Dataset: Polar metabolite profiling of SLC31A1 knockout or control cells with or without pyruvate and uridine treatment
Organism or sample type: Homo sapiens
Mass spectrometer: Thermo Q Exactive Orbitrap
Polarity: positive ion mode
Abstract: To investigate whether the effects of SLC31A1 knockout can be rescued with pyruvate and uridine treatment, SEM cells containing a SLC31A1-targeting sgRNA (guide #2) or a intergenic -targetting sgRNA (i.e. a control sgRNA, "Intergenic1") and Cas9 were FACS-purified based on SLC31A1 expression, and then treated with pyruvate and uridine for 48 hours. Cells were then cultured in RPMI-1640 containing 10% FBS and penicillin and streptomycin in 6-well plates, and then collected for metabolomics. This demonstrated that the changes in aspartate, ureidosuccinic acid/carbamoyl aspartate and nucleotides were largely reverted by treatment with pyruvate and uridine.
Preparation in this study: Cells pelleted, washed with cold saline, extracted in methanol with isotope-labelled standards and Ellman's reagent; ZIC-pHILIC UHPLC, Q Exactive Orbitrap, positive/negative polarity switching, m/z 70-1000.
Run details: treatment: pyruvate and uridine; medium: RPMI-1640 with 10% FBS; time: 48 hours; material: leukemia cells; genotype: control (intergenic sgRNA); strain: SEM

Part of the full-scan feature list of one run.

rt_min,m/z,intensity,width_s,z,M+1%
8.96,85.052,1.8e5,15,-,-
8.96,327.070,1.2e5,30,-,-
8.99,416.066,4.0e5,30,-,-
8.99,158.154,3.7e5,18,-,-
8.99,363.091,3.2e5,28,-,-
8.99,428.138,3.2e5,31,-,-
8.99,339.069,2.7e5,40,-,-
8.99,347.058,2.6e5,36,-,-
8.99,507.125,1.5e5,12,-,-
8.99,381.112,1.5e5,22,-,-
8.99,449.067,1.3e5,24,-,-
8.99,539.172,1.3e5,12,-,-
8.99,259.092,1.2e5,34,-,-
8.99,225.039,1.2e5,22,-,-
8.99,73.789,1.1e5,12,-,-
8.99,249.101,1.1e5,9,-,-
8.99,436.106,1.0e5,40,-,-
8.99,423.123,7.8e4,33,-,-
8.99,166.050,7.5e4,12,-,-
8.99,434.076,6.6e4,15,-,-
8.99,132.102,6.5e4,18,-,-
8.99,133.080,6.4e4,12,-,-
9.01,73.790,2.3e5,10,-,-
9.01,410.072,2.2e5,27,-,-
9.01,232.100,1.1e5,12,-,-
9.01,80.049,9.4e4,39,-,-
9.01,184.060,8.7e4,18,-,-
9.01,200.068,8.6e4,10,-,-
9.01,406.097,6.5e4,13,-,-
9.01,177.066,5.4e4,21,-,-
9.04,85.048,2.5e5,13,-,-
9.04,848.124,1.9e5,12,-,-
9.04,130.058,1.3e5,34,-,-
9.04,309.092,1.1e5,15,-,-
9.04,178.122,9.2e4,15,-,-
9.06,88.039,3.8e5,15,-,-
9.06,74.023,3.6e5,12,-,-
9.06,245.076,3.6e5,16,-,-
9.06,265.111,2.8e5,28,-,-
9.06,134.058,2.7e5,12,-,-
9.06,492.114,2.6e5,12,-,-
9.06,102.128,2.1e5,183,-,-
9.06,457.129,1.9e5,9,-,-
9.06,364.096,1.1e5,18,-,-
9.06,146.980,1.0e5,49,-,-
9.06,686.090,8.6e4,7,-,-
9.06,327.007,7.9e4,22,-,-
9.06,147.055,7.8e4,22,-,-
9.06,244.165,6.9e4,25,-,-
9.06,173.092,6.2e4,18,-,-
9.09,157.061,3.1e5,13,-,-
9.09,543.167,2.7e5,13,-,-
9.09,281.061,2.5e5,38,-,-
9.09,299.071,1.3e5,38,-,-
9.09,130.065,1.2e5,28,-,-
9.09,301.113,1.1e5,15,-,-
9.09,279.158,8.7e4,21,-,-
9.09,190.119,8.0e4,6,-,-
9.09,447.072,7.6e4,24,-,-
9.09,194.085,7.5e4,25,-,-
9.09,253.091,7.4e4,24,-,-
9.09,147.096,7.2e4,9,-,-
9.09,332.096,6.7e4,9,-,-
9.09,294.054,5.3e4,9,-,-
9.11,429.058,1.5e5,30,-,-
9.11,231.061,1.2e5,10,-,-
9.11,230.139,9.7e4,28,-,-
9.11,308.097,9.7e4,27,-,-
9.11,234.060,9.1e4,18,-,-
9.11,227.066,8.6e4,18,-,-
9.11,480.115,8.3e4,10,-,-
9.11,137.071,7.9e4,31,-,-
9.11,235.634,6.2e4,9,-,-
9.14,303.081,3.2e5,16,-,-
9.14,190.071,3.0e5,15,-,-
9.14,365.105,1.1e5,41,-,-
9.14,124.063,8.5e4,9,-,-
9.14,235.092,7.2e4,16,-,-
9.14,301.066,6.6e4,10,-,-
9.14,387.090,6.0e4,16,-,-
9.14,212.103,4.5e4,12,-,-
9.16,301.052,2.9e5,15,-,-
9.16,340.085,2.7e5,15,-,-
9.16,127.039,1.9e5,15,-,-
9.16,414.122,1.4e5,41,-,-
9.16,449.089,1.4e5,44,-,-
9.16,424.107,1.3e5,18,-,-
9.16,254.087,1.2e5,12,-,-
9.16,460.053,1.2e5,38,-,-
9.16,147.124,1.2e5,10,-,-
9.16,195.076,1.1e5,27,-,-
9.16,346.112,1.1e5,52,-,-
9.16,430.089,9.4e4,28,-,-
9.16,421.334,8.6e4,28,-,-
9.16,365.125,8.3e4,13,-,-
9.16,154.050,7.7e4,30,-,-
9.16,431.056,7.5e4,12,-,-
9.16,234.097,6.7e4,19,-,-
9.16,290.086,6.2e4,9,-,-
9.16,159.185,6.1e4,12,-,-
9.19,200.055,2.6e5,13,-,-
9.19,264.071,2.4e5,15,-,-
9.19,164.055,2.2e5,16,-,-
9.19,316.063,2.0e5,12,-,-
9.19,339.102,1.8e5,19,-,-
9.19,473.117,1.8e5,12,-,-
9.19,569.143,1.8e5,16,-,-
9.19,333.064,1.2e5,9,-,-
9.19,345.041,1.2e5,10,-,-
9.19,185.056,1.2e5,12,-,-
9.19,276.090,1.1e5,18,-,-
9.19,427.097,1.1e5,18,-,-
9.19,414.103,9.1e4,9,-,-
9.19,139.050,7.6e4,28,-,-
9.19,162.055,7.4e4,7,-,-
9.19,323.143,7.2e4,18,-,-
9.19,101.017,6.8e4,7,-,-
9.19,434.110,6.8e4,12,-,-
9.19,241.082,6.7e4,10,-,-
9.19,197.044,5.7e4,12,-,-
9.21,144.065,3.4e5,22,-,-
9.21,290.098,3.0e5,10,-,-
9.21,291.068,2.8e5,10,-,-
9.21,229.081,2.8e5,15,-,-
9.21,363.052,2.3e5,15,-,-
9.21,155.045,1.5e5,16,-,-
9.21,256.093,1.2e5,19,-,-
9.21,376.094,1.1e5,36,-,-
9.21,329.047,1.1e5,12,-,-
9.21,305.086,1.1e5,24,-,-
9.21,267.097,1.0e5,12,-,-
9.21,216.050,9.2e4,25,-,-
9.21,389.070,9.1e4,22,-,-
9.21,176.055,8.8e4,27,-,-
9.21,246.060,8.2e4,10,-,-
9.21,266.106,8.1e4,10,-,-
9.21,243.049,7.6e4,10,-,-
9.21,320.107,7.2e4,15,-,-
9.21,277.074,7.2e4,7,-,-
9.21,233.065,7.0e4,15,-,-
9.21,407.128,6.2e4,13,-,-
9.21,128.071,6.2e4,25,-,-
9.21,172.116,5.2e4,10,-,-
9.24,364.123,4.1e5,27,-,-
9.24,361.182,3.5e5,16,-,-
9.24,486.144,9.9e4,12,-,-
9.24,365.069,9.3e4,19,-,-
9.24,155.034,7.8e4,7,-,-
9.24,119.081,6.5e4,15,-,-
9.26,347.095,2.3e5,15,-,-
9.26,407.080,1.8e5,19,-,-
9.26,433.329,8.0e4,13,-,-
9.26,449.103,6.6e4,18,-,-
9.28,203.102,3.1e5,15,-,-
9.28,323.107,2.8e5,19,-,-
9.28,101.060,1.0e5,39,-,-
9.28,177.160,6.5e4,27,-,-
9.28,344.096,5.5e4,10,-,-
9.31,252.107,3.0e5,13,-,-
9.31,90.091,1.6e5,47,-,-
9.31,507.112,1.4e5,9,-,-
9.31,556.147,1.3e5,13,-,-
9.31,369.052,1.2e5,25,-,-
9.31,247.166,1.1e5,43,-,-
9.31,412.040,1.0e5,16,-,-
9.31,75.100,1.0e5,33,-,-
9.31,213.160,7.0e4,21,-,-
9.31,144.077,6.9e4,24,-,-
9.31,161.165,6.9e4,10,-,-
9.31,171.185,5.0e4,13,-,-
9.33,148.052,3.2e5,12,-,-
9.33,148.070,1.6e5,12,-,-
9.33,554.131,1.6e5,10,-,-
9.33,528.155,1.2e5,13,-,-
9.33,346.062,1.1e5,24,-,-
9.33,602.155,1.1e5,13,-,-
9.33,371.040,1.1e5,12,-,-
9.33,358.096,1.0e5,16,-,-
9.33,107.053,8.7e4,9,-,-
9.33,226.037,8.6e4,9,-,-
9.33,512.123,8.2e4,7,-,-
9.33,130.033,7.8e4,12,-,-
9.33,452.320,7.7e4,12,-,-
9.33,309.226,7.6e4,27,-,-
9.33,211.071,6.3e4,9,-,-
9.33,170.117,6.1e4,10,-,-
9.33,160.133,4.8e4,9,-,-
9.36,172.060,2.9e5,21,-,-
9.36,410.127,2.4e5,49,-,-
9.36,295.112,2.3e5,12,-,-
9.36,574.158,1.6e5,10,-,-
9.36,494.149,1.3e5,9,-,-
9.36,390.101,1.1e5,21,-,-
9.36,177.090,1.0e5,7,-,-
9.36,75.031,9.6e4,6,-,-
9.36,144.138,9.5e4,39,-,-
9.36,359.059,9.1e4,15,-,-
9.36,480.133,9.0e4,19,-,-
9.36,165.113,8.1e4,16,-,-
9.36,189.087,7.9e4,24,-,-
